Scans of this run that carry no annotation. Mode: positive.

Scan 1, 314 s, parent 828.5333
{"x": [184.073, 388.186, 585.343, 628.390, 672.414, 683.447, 723.535, 770.540, 810.586, 828.536],
 "relInt": [6, 6, 5, 4, 5, 5, 11, 6, 10, 100]}

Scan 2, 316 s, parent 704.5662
{"x": [125.000, 184.073, 185.077, 186.078, 187.081, 686.555, 702.329, 704.568],
 "relInt": [1, 29, 13, 12, 2, 1, 1, 100]}

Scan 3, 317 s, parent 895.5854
{"x": [184.073, 701.558, 895.586],
 "relInt": [22, 100, 19]}

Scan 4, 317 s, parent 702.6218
{"x": [125.000, 184.074, 185.076, 684.550, 700.336],
 "relInt": [4, 100, 30, 7, 5]}

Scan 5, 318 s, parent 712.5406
{"x": [124.999, 166.062, 184.074, 185.077, 500.483, 540.476, 664.456, 683.009, 701.567, 712.542],
 "relInt": [9, 3, 100, 35, 8, 3, 16, 9, 10, 69]}

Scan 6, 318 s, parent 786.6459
{"x": [86.099, 184.072, 198.090, 715.572, 715.603, 727.428, 728.495, 728.527, 768.569, 786.646],
 "relInt": [8, 12, 3, 3, 1, 1, 1, 2, 3, 100]}

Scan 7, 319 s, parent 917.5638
{"x": [540.474, 664.464, 723.541, 917.570],
 "relInt": [5, 12, 100, 18]}

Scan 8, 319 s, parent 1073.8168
{"x": [540.474, 664.468, 723.538, 1073.812],
 "relInt": [5, 15, 100, 78]}

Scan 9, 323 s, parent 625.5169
{"x": [83.088, 116.967, 119.092, 195.036, 200.244, 339.284, 415.189, 431.124, 616.365, 625.520],
 "relInt": [1, 4, 1, 48, 1, 12, 3, 1, 2, 100]}

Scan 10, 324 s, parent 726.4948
{"x": [146.984, 521.461, 528.471, 543.443, 543.483, 652.459, 652.482, 667.433, 667.470, 726.504],
 "relInt": [4, 3, 13, 12, 4, 4, 3, 10, 10, 100]}

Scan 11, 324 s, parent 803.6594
{"x": [86.099, 146.981, 184.073, 598.496, 619.464, 620.470, 744.469, 801.137, 801.754, 803.665],
 "relInt": [1, 1, 29, 2, 2, 12, 15, 2, 1, 100]}

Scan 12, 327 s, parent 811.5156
{"x": [184.074, 628.506, 714.532, 751.493, 752.425, 752.497, 793.589, 804.548, 809.020, 811.505],
 "relInt": [51, 6, 33, 8, 15, 17, 11, 11, 9, 100]}

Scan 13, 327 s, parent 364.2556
{"x": [104.110, 118.926, 355.246, 364.259],
 "relInt": [5, 29, 50, 100]}

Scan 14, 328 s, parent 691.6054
{"x": [125.000, 184.074, 185.077, 186.078, 673.554, 689.373],
 "relInt": [3, 100, 34, 14, 5, 2]}

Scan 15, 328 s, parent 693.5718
{"x": [184.073, 185.077, 186.079, 187.083, 357.990, 693.567],
 "relInt": [50, 20, 15, 8, 3, 100]}

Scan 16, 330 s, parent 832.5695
{"x": [184.073, 563.353, 607.410, 646.429, 647.453, 676.455, 687.484, 774.563, 786.555, 832.572],
 "relInt": [27, 2, 1, 2, 15, 4, 9, 41, 2, 100]}

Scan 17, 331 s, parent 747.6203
{"x": [124.999, 184.073, 491.360, 689.561, 729.597, 730.547],
 "relInt": [4, 100, 3, 46, 13, 4]}

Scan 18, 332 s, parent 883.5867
{"x": [184.072, 558.542, 689.562, 743.548, 786.527, 823.532, 823.562, 824.575, 853.503, 883.593],
 "relInt": [24, 2, 100, 2, 3, 3, 3, 5, 2, 40]}

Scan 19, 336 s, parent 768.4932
{"x": [162.956, 184.073, 310.310, 547.464, 569.439, 569.453, 693.456, 709.416, 709.460, 768.494],
 "relInt": [2, 15, 4, 4, 1, 2, 6, 9, 2, 100]}

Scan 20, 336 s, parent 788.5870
{"x": [184.073, 730.537, 788.592],
 "relInt": [20, 100, 29]}

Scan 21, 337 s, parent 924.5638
{"x": [184.074, 730.537, 924.566],
 "relInt": [12, 100, 25]}

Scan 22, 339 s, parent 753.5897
{"x": [146.981, 184.074, 548.476, 569.449, 570.457, 693.448, 694.449, 735.575, 751.203, 753.584],
 "relInt": [3, 43, 4, 3, 16, 2, 25, 1, 1, 100]}

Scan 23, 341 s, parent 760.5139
{"x": [86.098, 125.003, 184.074, 185.076, 186.079, 187.081, 476.300, 494.321, 573.490, 756.549],
 "relInt": [3, 8, 100, 14, 9, 7, 3, 5, 4, 33]}

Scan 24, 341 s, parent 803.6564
{"x": [184.073, 219.174, 220.178, 221.181, 620.470, 730.467, 744.464, 786.530, 801.017, 803.651],
 "relInt": [4, 100, 78, 20, 15, 3, 13, 31, 2, 4]}

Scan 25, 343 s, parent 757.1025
{"x": [125.001, 184.073, 754.156],
 "relInt": [5, 100, 4]}

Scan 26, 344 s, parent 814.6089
{"x": [184.073, 631.467, 755.466, 756.552, 814.601],
 "relInt": [15, 2, 2, 100, 14]}

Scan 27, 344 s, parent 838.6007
{"x": [184.073, 780.552, 838.607],
 "relInt": [18, 100, 16]}

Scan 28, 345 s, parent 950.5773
{"x": [184.073, 756.552, 950.578],
 "relInt": [12, 100, 26]}

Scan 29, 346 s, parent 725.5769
{"x": [146.982, 502.500, 542.490, 666.482, 723.254],
 "relInt": [3, 2, 67, 100, 3]}

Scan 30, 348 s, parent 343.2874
{"x": [82.068, 86.099, 125.001, 166.064, 184.074, 256.265, 264.269, 343.288],
 "relInt": [4, 6, 15, 3, 100, 8, 87, 34]}

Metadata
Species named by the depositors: Homo sapiens/Rattus norvegicus
Study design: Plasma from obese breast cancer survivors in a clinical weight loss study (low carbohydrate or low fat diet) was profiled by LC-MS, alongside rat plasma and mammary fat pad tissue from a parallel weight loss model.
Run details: method: QTOF positive mode
Data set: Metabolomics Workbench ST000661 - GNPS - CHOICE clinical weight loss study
